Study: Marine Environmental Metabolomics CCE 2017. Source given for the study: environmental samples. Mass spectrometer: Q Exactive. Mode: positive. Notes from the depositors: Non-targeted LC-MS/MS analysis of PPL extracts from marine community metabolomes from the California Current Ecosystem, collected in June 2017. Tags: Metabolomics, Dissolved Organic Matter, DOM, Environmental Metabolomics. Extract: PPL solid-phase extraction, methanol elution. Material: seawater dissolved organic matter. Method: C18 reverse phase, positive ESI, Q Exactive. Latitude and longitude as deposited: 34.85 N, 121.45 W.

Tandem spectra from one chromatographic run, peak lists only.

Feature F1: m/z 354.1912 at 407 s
strong (>30%): 354.1927 294.1695 88.0394 95.0856
medium (5-30%): 202.1223 262.1434 80.0497 175.1119 234.1487 203.1067

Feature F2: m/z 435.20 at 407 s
strong (>30%): 417.1991 297.1486 325.1429 339.1595 403.1341 109.0650 371.1889 311.1646 145.1013 133.1016

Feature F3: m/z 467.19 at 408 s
strong (>30%): 467.1929 343.1545
medium (5-30%): 371.1490 311.1269 447.3480 95.0857 329.1387 435.1676 283.1334 357.1332

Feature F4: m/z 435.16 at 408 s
strong (>30%): 435.1568
medium (5-30%): 417.1981 357.1723 311.1642 339.1591 371.1898 403.1401 385.1689 183.1165 297.1481

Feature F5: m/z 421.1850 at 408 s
strong (>30%): 421.1878
medium (5-30%): 403.1739 343.1548 357.1699 297.1483 389.1627 385.1632 325.1436 255.1378 241.1231

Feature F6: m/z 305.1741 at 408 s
strong (>30%): 305.1743 287.1640
medium (5-30%): 231.1011 245.1533 227.1433 189.0911 259.1687 157.1012 269.1536 151.0754

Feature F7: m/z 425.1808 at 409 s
strong (>30%): 347.1499 287.1277 375.1444 407.1689 315.1220 301.1432 283.1328 329.1378 269.1173 333.1331

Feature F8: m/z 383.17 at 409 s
strong (>30%): 305.1382 383.1741 245.1169 333.1326 287.1274 259.1329 273.1122 365.1585 319.1543 203.1065

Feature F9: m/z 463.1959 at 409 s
strong (>30%): 463.1966
medium (5-30%): 431.1766 447.3475 445.1830 109.0648 413.1614 385.1649 339.1592 399.1804 367.1537

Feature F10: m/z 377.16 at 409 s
strong (>30%): 377.1589 359.1486
medium (5-30%): 257.1170 243.1015 331.1541 313.1432 303.1226 299.1277 285.1124 271.1331

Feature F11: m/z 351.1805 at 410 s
strong (>30%): 351.1809 333.1698 315.1585 273.1487 287.1638 245.1176 333.1327 231.1374 231.1014 203.1069

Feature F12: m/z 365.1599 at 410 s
strong (>30%): 365.1582 347.1862 347.1492 287.1277 319.1545 241.1228 305.1384
medium (5-30%): 227.1073 245.1168 273.1486

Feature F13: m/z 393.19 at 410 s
strong (>30%): 393.1922 375.1831 329.1753 315.1589 297.1480 287.1276 301.1434 241.1229 361.1283 269.1524

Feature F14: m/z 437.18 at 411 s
strong (>30%): 437.1831
medium (5-30%): 419.1736 359.1518 299.1295 327.1251 387.1396 341.1405 253.1233 109.0651 405.1519

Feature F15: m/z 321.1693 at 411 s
strong (>30%): 321.1688 303.1588
medium (5-30%): 257.1537 275.1639 201.0912 173.0963 261.1479 215.1071 285.1483 243.1383

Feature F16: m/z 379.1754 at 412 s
strong (>30%): 379.1750 361.1654 301.1432 315.1587 255.1380 241.1228 333.1702 273.1480 283.1331 343.1544

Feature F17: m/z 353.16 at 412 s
strong (>30%): 353.1572
medium (5-30%): 275.1274 335.1480 303.1223 215.1078 229.1225 187.1122 293.1383 257.1177 243.1019

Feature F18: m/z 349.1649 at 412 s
strong (>30%): 349.1648 331.1538 303.1588 243.1379 285.1485 331.1912 271.1330
medium (5-30%): 229.1224 313.1431 289.1438

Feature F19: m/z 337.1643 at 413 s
strong (>30%): 337.1636 319.1540 259.1328 273.1486
medium (5-30%): 231.1384 245.1537 291.1589 213.1278 301.1441 171.1172

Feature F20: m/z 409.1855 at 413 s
strong (>30%): 409.1875 391.1771 313.1430 331.1542 359.1499 285.1485 345.1699 373.1651 299.1279 377.1606

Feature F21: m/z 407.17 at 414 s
strong (>30%): 407.1686
medium (5-30%): 389.1545 86.0967 375.1439 329.1382 241.1228 361.1631 343.1541 389.2051 269.1191

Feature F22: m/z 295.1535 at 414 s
strong (>30%): 295.1532 277.1436 217.1227 231.1381 189.1276 203.1075 175.1116 235.1322 121.1014 175.0756

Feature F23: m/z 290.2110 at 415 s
strong (>30%): 290.2112 91.0543 131.0856 117.0699 237.1639 272.2007
medium (5-30%): 143.0856 129.0699 105.0700 181.1013

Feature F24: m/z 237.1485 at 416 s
strong (>30%): 237.1487 219.1383
medium (5-30%): 177.1275 191.1432 195.1381 177.0914 201.1276 149.0963 191.1069 131.0856

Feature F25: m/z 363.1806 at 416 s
strong (>30%): 363.1802 345.1703 299.1641 317.1751 285.1484
medium (5-30%): 303.1597 327.1590 257.1537 243.1381 271.1677

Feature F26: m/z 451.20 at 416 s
strong (>30%): 433.1877 419.1772 355.1548 135.0809 341.1388 447.3456 327.1591 373.1680 313.1429 345.1710

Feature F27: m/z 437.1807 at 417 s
strong (>30%): 437.1832
medium (5-30%): 419.1660 405.1527 341.1388 359.1488 299.1273 239.1077 317.1388 341.1722 227.1080

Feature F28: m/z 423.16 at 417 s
strong (>30%): 423.1578
medium (5-30%): 327.1595 405.1959 299.1640 345.1370 313.1427 285.1485 271.1336 391.1387 345.1693

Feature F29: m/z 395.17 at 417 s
strong (>30%): 395.1686 317.1386
medium (5-30%): 299.1276 257.1176 377.1558 331.1542 285.1123 271.1329 229.1228 363.1433

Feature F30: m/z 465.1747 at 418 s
strong (>30%): 465.1688
medium (5-30%): 447.3420 447.1966 433.1386 161.0957 119.0856 145.1010 135.0805 369.1669 203.1052

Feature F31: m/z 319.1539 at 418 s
strong (>30%): 301.1433 319.1535 255.1381 241.1224 259.1331 213.1275 199.1118
medium (5-30%): 283.1326 273.1484 259.0970

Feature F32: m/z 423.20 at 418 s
strong (>30%): 391.1327 345.1673 327.1556 313.1408 405.1966 373.1623 215.1072 229.1229 157.1014 281.1506

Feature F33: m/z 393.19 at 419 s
strong (>30%): 393.1917 375.1817 361.1271 297.1486 329.1754 357.1704 241.1215 315.1588 315.1219 255.1386

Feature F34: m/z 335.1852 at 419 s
strong (>30%): 335.1855 119.0857 317.1750 289.1435 317.1388 229.1221 243.1384 157.1015 187.1117 289.1797

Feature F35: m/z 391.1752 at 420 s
strong (>30%): 149.0235 391.1731 373.1644
medium (5-30%): 313.1429 345.1697 267.1378 331.1540 327.1591 359.1527 355.1536

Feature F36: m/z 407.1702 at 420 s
strong (>30%): 407.1685
medium (5-30%): 389.1547 329.1381 375.1439 255.1381 343.1546 269.1193 241.1229 283.1327 347.1492

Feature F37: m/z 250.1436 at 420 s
strong (>30%): 250.1438 190.1227
medium (5-30%): 97.0649 162.0914 162.1278 134.0965 191.1306
weak (<5%): 172.1121 94.0652 148.1120

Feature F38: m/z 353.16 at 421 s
strong (>30%): 353.1582 275.1280 229.1224 215.1073 321.1331 247.1327 293.1389 307.1540 233.1172
medium (5-30%): 187.1117

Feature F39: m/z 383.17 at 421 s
strong (>30%): 383.1739 305.1380 245.1170 287.1276 231.1017 259.1324 217.1227 95.0857 273.1121 157.1011

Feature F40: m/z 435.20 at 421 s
strong (>30%): 417.1944 339.1587 297.1481 357.1717 311.1641 329.1743 371.1888 109.0651 389.2032 399.1783

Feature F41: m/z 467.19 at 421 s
strong (>30%): 467.1958
medium (5-30%): 417.1518 109.0648 241.1243 329.1381 449.1757 371.1474 447.3479 301.1429 311.1259

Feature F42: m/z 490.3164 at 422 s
strong (>30%): 490.3169 110.0965 472.3061
medium (5-30%): 416.3164
weak (<5%): 93.0700 462.3208 454.2950 81.0700 150.1280 109.0649

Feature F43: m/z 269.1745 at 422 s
strong (>30%): 251.1642 167.1068 107.0856 193.1223 97.0649
medium (5-30%): 149.0963 163.0755 125.0963 125.0598 209.1532

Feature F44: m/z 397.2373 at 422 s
strong (>30%): 397.2382
medium (5-30%): 171.1167 265.0644 186.0786 301.1436 199.1120 145.1013 151.0755 379.1762 241.1230

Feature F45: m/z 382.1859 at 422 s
strong (>30%): 95.0856 276.1592 262.1437 336.1809 294.1695 145.1013 201.0911 217.1225 157.1014 80.0498

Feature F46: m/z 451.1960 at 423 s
strong (>30%): 373.1658 355.1544 419.1759 433.1833 327.1586 401.1605 313.1440 447.3506 95.0492 131.1182

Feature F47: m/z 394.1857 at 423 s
strong (>30%): 394.1877
medium (5-30%): 348.1817 366.1919 334.1655 95.0856 173.0963 128.0343 205.1225 145.1013 82.0289

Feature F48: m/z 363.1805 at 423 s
strong (>30%): 363.1806 345.1702 285.1482 299.1640 317.1748
medium (5-30%): 257.1534 327.1588 173.0964 157.1013 271.1680

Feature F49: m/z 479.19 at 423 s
strong (>30%): 479.1888
medium (5-30%): 447.1589 447.3466 341.1384 105.0698 123.0804 135.0806 109.0652 429.1550 415.1753

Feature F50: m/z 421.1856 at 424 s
strong (>30%): 421.1856 86.0965
medium (5-30%): 403.1726 343.1544 297.1478 283.1325 325.1439 255.1385 389.1599 157.1013

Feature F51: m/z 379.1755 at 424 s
strong (>30%): 379.1748 301.1429 361.1650 315.1588 319.1545 273.1486 329.1387 255.1380 333.1695
medium (5-30%): 213.1275

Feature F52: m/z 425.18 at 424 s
strong (>30%): 425.1861 347.1496 329.1384 315.1223 301.1435 287.1277 227.1077 393.1527 269.1171 123.0806

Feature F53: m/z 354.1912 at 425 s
strong (>30%): 354.1935 294.1695 88.0394 95.0856
medium (5-30%): 262.1451 202.1224 175.1119 203.1071 234.1488 80.0497

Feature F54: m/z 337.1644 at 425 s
strong (>30%): 235.1330 337.1631 151.0756 319.1543 97.0285
medium (5-30%): 231.1377 259.1326 189.1277 245.1538 273.1487

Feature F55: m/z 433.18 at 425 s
strong (>30%): 415.1700 401.1597 313.1439 119.0852 327.1602 135.0806 355.1891 107.0857 355.1540 369.1707

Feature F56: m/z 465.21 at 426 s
strong (>30%): 433.1481 309.1477 387.1359 447.3453 355.1543 341.1385 93.0699 97.0649 107.0856 369.1702

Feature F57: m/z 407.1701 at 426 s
strong (>30%): 331.1543 391.1752 313.1431 359.1488 285.1480 271.1327 317.1391 243.1384 345.1699 243.1014

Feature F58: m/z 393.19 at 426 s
strong (>30%): 393.1917 375.1818 315.1589 301.1430 347.1861 329.1757 315.1225
medium (5-30%): 343.1542 357.1696 227.1069

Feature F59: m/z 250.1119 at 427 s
strong (>30%): 182.0496 250.1121
medium (5-30%): 194.0496
weak (<5%): 134.0461 165.0230

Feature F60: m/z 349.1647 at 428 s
strong (>30%): 349.1638
medium (5-30%): 331.1536 285.1487 271.1327 143.0857 243.1380 144.0890 331.1904 229.1220 303.1588

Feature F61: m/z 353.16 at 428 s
strong (>30%): 353.1578 275.1277 215.1070 229.1222 247.1326 335.1857
medium (5-30%): 173.0966 303.1221 243.1016 187.1122

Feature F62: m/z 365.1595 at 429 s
strong (>30%): 365.1579 287.1276 347.1861
medium (5-30%): 301.1794 329.1746 259.1326 245.1172 287.1636 319.1538 305.1376

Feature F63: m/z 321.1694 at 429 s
strong (>30%): 321.1693 303.1591
medium (5-30%): 257.1536 285.1487 261.1486 275.1640 243.1382 187.1122 173.0962 215.1068

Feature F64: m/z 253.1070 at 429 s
strong (>30%): 179.0706 225.1123 193.0857 221.1173 119.0857 179.1066 151.0755 193.1224 235.1327 161.0963

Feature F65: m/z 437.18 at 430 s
strong (>30%): 437.1811
medium (5-30%): 359.1513 405.1502 419.1626 313.1449 331.1565 299.1289 345.1356 271.1342 341.1739

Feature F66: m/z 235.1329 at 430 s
strong (>30%): 235.1328 151.0756 175.1119
medium (5-30%): 179.0707 175.0755 177.0914 161.1328 189.1275 119.0857 217.1229

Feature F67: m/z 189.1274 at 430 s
strong (>30%): 189.1275 171.1170
medium (5-30%): 156.0936 145.1014 147.1170 159.1171 119.0857 147.0806 105.0700 174.1041

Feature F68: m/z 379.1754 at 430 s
strong (>30%): 379.1746 361.1651 301.1436
medium (5-30%): 315.1585 255.1378 273.1487 333.1698 319.1545 283.1328 241.1224

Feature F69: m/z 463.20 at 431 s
strong (>30%): 463.2060
medium (5-30%): 431.1727 367.1528 107.0856 325.1438 413.1605 371.1491 173.0968 279.1375 93.0702

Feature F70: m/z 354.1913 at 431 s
strong (>30%): 354.1930 294.1695 88.0394 95.0856
medium (5-30%): 202.1228 262.1452 80.0497 319.1552 234.1488 230.1175

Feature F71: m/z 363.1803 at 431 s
strong (>30%): 363.1812 345.1702 299.1639 317.1748
medium (5-30%): 285.1482 327.1581 257.1540 243.1378 303.1592 225.1270

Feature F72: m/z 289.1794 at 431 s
strong (>30%): 289.1799 231.1381 271.1690
medium (5-30%): 229.1585 213.1275 205.1226 187.1117 219.1382 189.1275 185.1326

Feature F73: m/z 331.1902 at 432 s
strong (>30%): 331.1903
medium (5-30%): 313.1795 313.1071 159.1167 313.1431 257.1160 285.1848 285.1484 275.1285 211.1130

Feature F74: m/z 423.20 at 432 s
strong (>30%): 327.1598 405.1976 345.1679 257.1167 299.1276 373.1664 299.1642 345.1389 109.0648 313.1427

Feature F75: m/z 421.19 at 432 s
strong (>30%): 421.1848
medium (5-30%): 403.1714 297.1485 343.1547 283.1328 357.1707 325.1435 389.1618 241.1228 315.1589

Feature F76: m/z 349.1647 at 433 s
strong (>30%): 349.1640 331.1540
medium (5-30%): 271.1329 331.1911 303.1586 285.1485 243.1381 229.1217 157.1012 289.1438

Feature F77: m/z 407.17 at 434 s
strong (>30%): 407.1684
medium (5-30%): 389.2026 389.1536 375.1414 329.1383 283.1325 269.1174 329.1750 227.1073 173.0962

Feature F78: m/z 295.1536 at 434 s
strong (>30%): 177.0912 295.1535 203.1068 205.0862 221.1174 237.1123 153.0912 235.1329 175.1120
medium (5-30%): 217.1227

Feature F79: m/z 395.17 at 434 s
strong (>30%): 395.1685 317.1378 257.1171 285.1120
medium (5-30%): 363.1439 289.1432 377.1563 229.1229 345.1337 271.1327

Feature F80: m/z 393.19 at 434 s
strong (>30%): 393.1942 375.1825 81.0701 361.1292 329.1762 315.1598 357.1711 297.1488 241.1226 347.1874

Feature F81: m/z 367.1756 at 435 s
strong (>30%): 367.1735 289.1436 349.1653 229.1223 271.1328 243.1375 303.1591 317.1385 335.1499 257.1168

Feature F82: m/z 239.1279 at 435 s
strong (>30%): 179.1068 161.0962
medium (5-30%): 133.1013 135.1169 107.0856 239.1280 207.1017 93.0700 189.0910 119.0856

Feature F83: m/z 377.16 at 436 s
strong (>30%): 377.1577
medium (5-30%): 359.1863 359.1480 299.1636 313.1798 271.1327 229.1225 331.1537 257.1532 285.1484

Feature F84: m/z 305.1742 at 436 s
strong (>30%): 305.1733 263.1642 287.1638
medium (5-30%): 245.1536 245.1171 259.1691 171.1170 157.1013 287.1276 269.1534

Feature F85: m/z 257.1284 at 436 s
strong (>30%): 257.1290 229.1339 242.1053 228.0892
medium (5-30%): 229.0985 212.1074 200.0943 241.0972 184.1122 197.0820

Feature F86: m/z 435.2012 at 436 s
strong (>30%): 417.1931 403.1815 311.1637 403.1315 357.1696 399.1823 119.0856 269.1533 339.1595 135.0809

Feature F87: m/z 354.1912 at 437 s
strong (>30%): 354.1933 294.1695 88.0395
medium (5-30%): 95.0856 262.1431 202.1227 80.0498 203.1066 234.1486 337.1649

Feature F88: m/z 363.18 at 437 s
strong (>30%): 363.1799 345.1703 285.1486 317.1752 299.1640 303.1590
medium (5-30%): 257.1525 327.1588 225.1277 229.1222

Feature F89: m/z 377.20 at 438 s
strong (>30%): 377.1973 359.1865 359.1485 257.1172 313.1435 271.1328 299.1337 299.1640 313.1796 345.1326

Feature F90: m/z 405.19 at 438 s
strong (>30%): 405.1909 387.1798
medium (5-30%): 327.1596 341.1755 359.1887 107.0855 345.1729 171.1171 299.1640 145.1014

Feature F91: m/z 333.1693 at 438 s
strong (>30%): 333.1693 315.1586 287.1640
medium (5-30%): 273.1483 255.1384 269.1538 227.1434 227.1073 133.1012 213.1276

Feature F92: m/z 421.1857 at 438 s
strong (>30%): 421.1850
medium (5-30%): 389.1592 119.0856 403.1715 343.1548 389.2123 357.1701 297.1479 107.0859 283.1326

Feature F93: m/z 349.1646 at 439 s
strong (>30%): 349.1637 331.1540 303.1590
medium (5-30%): 271.1329 243.1384 285.1487 331.1912 229.1222 289.1435 317.1393

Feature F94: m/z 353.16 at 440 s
strong (>30%): 353.1575
medium (5-30%): 275.1271 215.1072 321.1312 335.1479 247.1330 229.1223 233.1170 173.0964 303.1582

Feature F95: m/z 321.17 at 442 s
strong (>30%): 321.1691 303.1589 243.1384 261.1481 275.1643 257.1538
medium (5-30%): 159.1172 187.1120 289.1439 215.1433

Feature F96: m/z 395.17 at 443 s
strong (>30%): 395.1681 317.1375
medium (5-30%): 229.1226 257.1181 377.1550 243.1376 363.1433 215.1065 299.1274 345.1328

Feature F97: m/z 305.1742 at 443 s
strong (>30%): 305.1743 173.0963 287.1638 245.1535
medium (5-30%): 259.1689 227.1429 201.1274 199.1116 171.1171 157.1015

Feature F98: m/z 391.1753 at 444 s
strong (>30%): 391.1740 149.0235
medium (5-30%): 373.1627 313.1429 211.1121 285.1482 267.1382 345.1695 327.1586 253.1219

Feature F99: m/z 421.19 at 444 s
strong (>30%): 421.1847
medium (5-30%): 389.1596 343.1547 403.1709 283.1326 325.1432 375.1808 297.1481 199.1117 357.1698

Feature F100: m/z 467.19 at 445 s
strong (>30%): 467.1926
medium (5-30%): 435.1601 389.1566 447.3505 109.0648 343.1533 173.0963 357.1334 283.1328 107.0856
